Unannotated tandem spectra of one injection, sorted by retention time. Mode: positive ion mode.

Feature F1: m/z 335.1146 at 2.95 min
# Peak m/z	INTENSITY
217.067	100.00
220.045	60.16
218.072	28.86
116.076	25.32
102.037	19.18
202.033	18.81
216.063	17.87
243.132	17.50
319.156	17.50
98.061	15.64
203.077	15.64
333.135	13.96
290.120	13.40
119.083	12.85
137.069	11.73
329.192	10.43
317.090	8.01
160.044	5.59
155.082	3.91
176.065	3.91
247.834	3.35

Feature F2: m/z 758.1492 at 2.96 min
# Peak m/z	INTENSITY
284.062	100.00
309.130	74.80
592.178	56.84
291.026	55.86
307.035	55.62
160.041	45.31
192.012	44.85
636.163	43.65
290.032	42.21
283.068	40.04
353.113	39.82
289.030	38.38
318.046	37.40
128.052	34.77
477.136	34.30
671.165	32.62
381.046	30.22
245.043	29.74
231.143	28.30
383.073	26.86
230.148	25.17
523.075	24.46
181.095	23.50
597.130	23.27
207.076	22.55
422.122	22.30
293.137	21.83
371.172	21.83
177.106	21.58
712.129	21.34
673.156	21.11
395.026	20.86
110.073	19.42
285.066	19.42
159.089	19.19
264.131	19.19

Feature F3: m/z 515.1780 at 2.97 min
# Peak m/z	INTENSITY
335.105	100.00
497.158	82.98
160.043	70.96
217.063	60.43
220.039	35.65
338.126	32.88
176.069	31.15
498.165	29.28
480.152	25.17
195.079	16.57
127.043	13.59
461.139	12.84
479.139	12.56
218.069	10.61
320.111	10.61
120.085	9.01
367.143	8.46
302.106	8.40
202.029	8.32
236.032	8.32
114.041	8.05
222.042	7.28
321.112	7.21
309.138	6.94
357.143	6.80
167.956	6.73
284.094	6.73
383.060	6.59
395.137	6.52
459.193	6.52
221.044	6.31
439.226	6.24
189.073	5.96
318.090	5.90
417.144	5.90
367.121	5.69

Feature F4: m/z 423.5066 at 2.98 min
# Peak m/z	INTENSITY
263.143	100.00
160.042	87.21
284.066	62.40
417.496	60.94
221.121	50.34
417.828	48.17
286.113	44.53
180.980	44.17
204.065	43.07
140.065	41.97
257.063	35.77
301.055	35.03
244.829	34.67
190.022	34.30
87.028	33.94
151.983	33.94
318.048	33.57
260.025	31.76
303.093	31.76
309.128	31.40
256.056	29.93
335.116	29.93
192.981	29.20
247.983	29.20
204.118	28.47
176.091	28.10
186.089	28.10
192.051	28.10
318.021	28.10
315.117	27.00
206.086	26.64
247.118	26.27
297.118	25.17
349.195	25.17
147.092	23.35
230.010	23.00

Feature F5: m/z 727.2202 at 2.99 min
# Peak m/z	INTENSITY
375.096	100.00
353.113	86.57
253.131	63.23
331.107	46.46
309.126	38.65
376.095	29.79
160.041	26.86
174.060	22.95
332.115	21.31
355.116	16.60
310.123	15.87
354.130	10.74
116.074	9.36
333.111	9.36
216.071	8.79
250.039	8.70
354.688	8.70
254.138	8.46
335.120	8.46
674.974	7.89
492.117	7.73
377.103	7.65
220.048	7.40
177.102	7.32
699.183	6.92
561.039	6.84
162.047	6.75
371.103	6.18
432.214	6.02
263.113	5.94
422.135	5.94
709.894	5.86
378.105	5.78
282.990	5.69
474.049	5.69
300.103	5.62

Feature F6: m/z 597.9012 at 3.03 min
# Peak m/z	INTENSITY
354.111	100.00
120.080	79.83
591.889	70.90
486.143	60.55
227.073	59.62
199.078	58.69
174.063	57.76
557.854	54.00
427.080	52.59
175.116	51.17
217.088	49.29
185.095	47.88
188.074	46.95
344.191	46.95
159.076	46.02
577.545	46.02
249.146	45.53
326.100	45.53
591.550	45.53
215.139	45.07
184.104	44.14
522.882	44.14
384.144	43.65
394.040	43.65
507.929	43.65
350.051	42.26
587.568	42.26
395.074	41.77
584.246	41.77
415.055	40.84
492.062	40.38
242.071	39.92
309.140	39.92
586.541	39.92
398.074	39.43
519.685	39.43

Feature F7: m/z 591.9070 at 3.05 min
# Peak m/z	INTENSITY
309.123	100.00
353.120	91.04
227.064	51.02
174.061	46.90
581.234	42.77
335.087	42.07
488.416	39.32
585.900	39.32
538.727	37.24
284.103	36.88
505.225	35.51
98.065	33.11
339.106	31.72
427.170	31.03
440.140	30.69
160.049	30.34
489.140	30.01
144.032	29.30
431.151	28.61
365.103	28.28
504.527	27.93
276.165	27.59
453.142	27.59
487.149	27.59
549.551	25.86
424.130	25.51
373.141	24.49
486.114	24.14
512.161	24.14
157.101	23.78
186.102	23.10
523.140	23.10
564.700	22.76
537.917	22.41
486.142	21.72
242.079	21.39

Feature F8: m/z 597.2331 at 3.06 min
# Peak m/z	INTENSITY
309.130	100.00
353.118	95.21
160.049	48.58
174.058	39.72
354.120	26.39
310.137	19.93
228.004	19.19
128.054	18.59
118.087	17.99
131.119	15.30
335.107	14.70
175.065	14.39
240.004	14.25
188.077	14.09
344.201	13.65
301.109	13.34
238.081	13.05
316.024	13.05
176.116	12.89
235.112	12.74
194.089	12.29
498.136	12.29
535.191	12.15
177.095	11.69
319.128	11.10
487.143	11.10
110.075	10.94
211.083	10.94
244.025	10.94
263.128	10.94
262.021	10.64
217.063	10.49
187.103	10.35
295.154	10.19
429.050	10.19
543.579	10.05

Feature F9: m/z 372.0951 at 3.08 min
# Peak m/z	INTENSITY
291.065	100.00
210.045	90.77
192.036	65.23
174.064	52.78
309.132	52.78
128.056	41.94
177.104	36.21
328.098	32.86
253.131	32.37
331.105	30.62
365.101	22.49
287.112	19.62
174.026	18.82
234.005	18.18
196.954	17.07
162.093	16.11
366.096	15.15
180.005	14.04
229.074	13.72
160.046	13.56
329.127	12.92
136.073	12.44
318.035	12.28
113.113	12.12
213.054	11.80
288.008	11.80
178.098	11.32
228.992	11.00
292.057	10.69
231.144	10.53
175.097	10.21
313.175	10.05
283.077	9.89
243.135	9.57
263.126	9.57
173.994	9.41

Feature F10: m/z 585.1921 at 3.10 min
# Peak m/z	INTENSITY
233.075	100.00
353.120	55.86
354.120	26.59
309.125	24.93
185.050	24.19
234.079	17.97
375.107	14.01
310.135	13.71
110.070	9.34
277.096	9.24
526.783	9.03
159.068	8.83
379.888	8.62
483.181	8.20
522.061	8.20
263.123	8.00
199.176	7.79
194.095	7.68
335.103	7.37
309.036	7.27
216.067	7.17
288.050	7.17
279.098	7.06
355.129	6.85
430.034	6.85
160.041	6.75
246.016	6.44
357.113	6.23
174.056	6.13
284.052	5.71
558.021	5.50
275.136	5.29
285.070	5.09
578.304	4.98
331.073	4.88
539.108	4.57

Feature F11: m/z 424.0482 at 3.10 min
# Peak m/z	INTENSITY
284.062	100.00
256.065	50.20
285.060	27.86
282.068	25.17
178.981	22.07
187.017	15.84
380.044	14.56
160.045	14.15
320.011	13.87
233.032	12.87
318.048	12.59
277.060	12.45
361.044	12.16
231.989	12.02
107.049	11.60
289.037	11.60
342.036	11.60
255.045	11.18
215.030	11.04
246.037	11.04
177.101	10.61
246.987	10.61
248.992	10.61
186.978	10.19
209.021	10.04
257.006	9.90
224.995	9.76
180.987	9.62
245.005	9.62
198.007	9.48
299.990	9.48
247.975	9.19
288.029	9.19
131.051	8.63
209.977	8.63
260.018	8.63

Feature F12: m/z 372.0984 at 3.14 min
# Peak m/z	INTENSITY
291.064	100.00
309.133	47.31
331.102	41.04
273.057	37.45
177.108	30.15
253.133	22.24
328.104	20.75
174.059	19.25
156.115	16.87
311.133	14.93
160.042	14.18
168.984	14.03
194.081	13.73
104.057	13.59
210.040	13.28
258.995	12.68
154.852	12.54
231.149	12.54
114.121	12.24
325.050	11.94
217.141	11.79
329.102	11.64
347.069	11.64
229.062	11.05
192.039	10.89
207.009	10.89
197.979	10.75
175.063	10.45
187.072	10.45
254.994	10.30
267.853	10.30
292.091	10.15
178.098	10.00
245.144	10.00
279.083	9.85
316.129	9.41

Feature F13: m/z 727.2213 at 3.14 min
# Peak m/z	INTENSITY
375.102	100.00
331.108	41.75
353.112	38.13
376.110	33.03
253.132	20.98
254.134	11.46
377.105	11.18
722.966	10.24
354.135	9.38
687.222	9.38
262.078	9.23
724.889	8.72
349.103	8.07
429.160	7.93
187.107	7.50
283.088	7.21
464.001	6.77
175.070	6.56
478.898	6.41
385.137	6.35
648.169	6.35
169.134	6.27
607.673	6.27
356.167	6.13
612.812	6.13
409.187	6.06
594.376	5.98
162.041	5.91
628.706	5.84
211.095	5.77
239.117	5.69
536.098	5.69
570.065	5.69
689.474	5.69
291.061	5.55
336.109	5.55

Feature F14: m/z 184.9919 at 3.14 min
# Peak m/z	INTENSITY
161.970	100.00
143.963	56.93
114.959	48.97
85.029	26.42
140.994	25.39
179.980	24.35
133.970	19.74
157.966	19.48
132.965	18.71
117.975	18.46
163.116	16.15
181.123	16.15
114.941	15.38
144.965	12.82
165.928	3.08

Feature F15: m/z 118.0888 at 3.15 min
# Peak m/z	INTENSITY
118.087	100.00
117.969	21.86

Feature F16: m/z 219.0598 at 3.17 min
# Peak m/z	INTENSITY
219.058	100.00
201.052	13.21
128.952	8.63
197.051	8.37
177.979	7.19
201.119	6.67

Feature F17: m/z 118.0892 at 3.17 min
# Peak m/z	INTENSITY
118.091	100.00

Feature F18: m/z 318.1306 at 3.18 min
# Peak m/z	INTENSITY
273.070	100.00
201.046	91.26
245.073	66.65
219.060	44.78
202.051	18.25
274.074	17.43
246.077	14.56
300.129	9.50
183.041	9.43
244.215	7.93
301.124	7.59
198.984	6.70
160.037	6.63
123.115	6.49
101.028	6.22
140.975	5.74
201.108	5.40
178.076	5.26
171.100	5.06
293.945	4.99
298.101	4.85
297.102	4.71
175.105	4.65
220.061	4.58
298.977	4.58
171.033	4.51
218.977	4.44
293.927	4.44
98.061	4.37
244.886	4.24
185.039	4.17
285.164	4.03
225.110	3.96
290.017	3.96
274.038	3.76
258.007	3.42

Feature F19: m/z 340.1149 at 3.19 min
# Peak m/z	INTENSITY
101.074	100.00
267.054	88.99
307.107	73.53
83.085	69.13
323.963	69.13
176.077	58.07
235.909	57.34
249.165	52.94
123.055	48.53
325.301	47.06
160.047	45.60
268.060	43.39
220.997	38.97
211.147	36.03

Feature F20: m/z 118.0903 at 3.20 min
# Peak m/z	INTENSITY
118.090	100.00
114.956	10.61

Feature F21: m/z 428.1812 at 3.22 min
# Peak m/z	INTENSITY
263.153	100.00
160.043	41.94
202.036	36.91
302.788	36.55
228.052	31.91
349.923	31.54
186.125	29.03
388.844	27.95
204.107	26.88
251.882	26.51
221.132	25.44
395.453	24.73
296.808	21.86
246.123	21.51
229.095	21.14
379.057	21.14
186.089	20.79
317.101	20.07
390.942	19.71
350.154	18.64
391.814	17.57
410.855	17.20
407.186	13.98
187.955	11.83
340.001	9.68
335.107	6.09

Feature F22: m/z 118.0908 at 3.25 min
# Peak m/z	INTENSITY
118.088	100.00
114.959	19.92

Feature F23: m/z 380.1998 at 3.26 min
# Peak m/z	INTENSITY
173.083	100.00
217.105	91.21
345.155	81.10
235.119	52.29
155.072	33.25
363.155	19.68
327.142	16.20
218.108	11.96
378.056	9.89
111.025	9.45
199.107	9.13
195.067	9.02
375.952	8.81
277.947	8.70
220.914	8.04
274.099	7.93
285.187	7.71
174.083	7.61
342.951	7.07
328.356	6.52
359.168	6.30
183.114	5.98
329.130	5.98
346.163	5.98
217.059	5.22
336.112	5.00
378.191	5.00
347.165	4.89
234.879	4.68
160.044	4.13
235.019	3.26

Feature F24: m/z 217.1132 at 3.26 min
# Peak m/z	INTENSITY
173.080	100.00
139.108	90.65
159.018	83.35
174.953	82.33
156.992	73.96
201.046	56.24
189.116	50.00
174.197	46.90

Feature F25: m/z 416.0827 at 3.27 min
# Peak m/z	INTENSITY
288.028	100.00
306.041	77.98
286.025	30.59
221.122	28.44
281.019	27.83
414.261	27.83
390.467	26.61
288.067	25.68
307.044	25.68
284.859	22.94
89.062	22.33
304.060	22.02
187.981	21.41
301.893	21.41
382.905	21.41
217.068	19.87
376.926	19.57
217.975	19.26
354.823	18.96
387.198	18.35
326.993	18.04
397.107	17.43
271.034	17.13
229.113	16.21
271.821	16.21
171.993	14.99
219.052	14.99
416.085	14.99
118.082	14.67
179.000	14.06
377.052	10.40
288.968	8.26
357.881	8.26
379.140	7.65
396.705	5.20

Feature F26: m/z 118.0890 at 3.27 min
# Peak m/z	INTENSITY
118.088	100.00
115.964	7.70

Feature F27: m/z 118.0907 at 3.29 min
# Peak m/z	INTENSITY
118.088	100.00
89.063	23.51
100.116	20.90

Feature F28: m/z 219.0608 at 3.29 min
# Peak m/z	INTENSITY
219.057	100.00
201.044	28.37
190.080	15.05
141.008	14.36
159.025	14.01
155.110	9.86

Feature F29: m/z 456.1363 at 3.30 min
# Peak m/z	INTENSITY
160.045	100.00
297.088	38.09
217.071	27.39
218.065	17.80
335.109	13.81
177.077	13.70
176.090	13.38
220.045	11.87
173.017	11.33
176.064	9.60
376.336	9.49
161.046	9.39
161.994	9.39
421.682	9.17
169.119	8.42
297.035	8.31
199.097	7.87
280.079	7.77
456.133	7.23
308.084	7.12
301.875	6.90
294.058	6.69
162.040	5.83
318.097	5.83
298.089	5.72
287.953	5.61
335.153	5.61
203.040	5.18
317.096	4.21
288.077	3.88
91.056	3.23
382.974	3.13

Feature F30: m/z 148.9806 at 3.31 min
# Peak m/z	INTENSITY
148.983	100.00
107.952	82.52
116.972	70.41
130.969	47.51
89.940	35.01
113.940	29.59
113.967	25.83
112.957	10.42

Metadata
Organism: Homo sapiens
MS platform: maXis
Preparation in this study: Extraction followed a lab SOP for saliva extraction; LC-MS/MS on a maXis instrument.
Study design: Cultures of human cells and their media were analysed by LC-MS on a maXis instrument.
Run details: material: cell culture; method: maXis
Study: Human cell cultures
Keywords: cell cultures, media
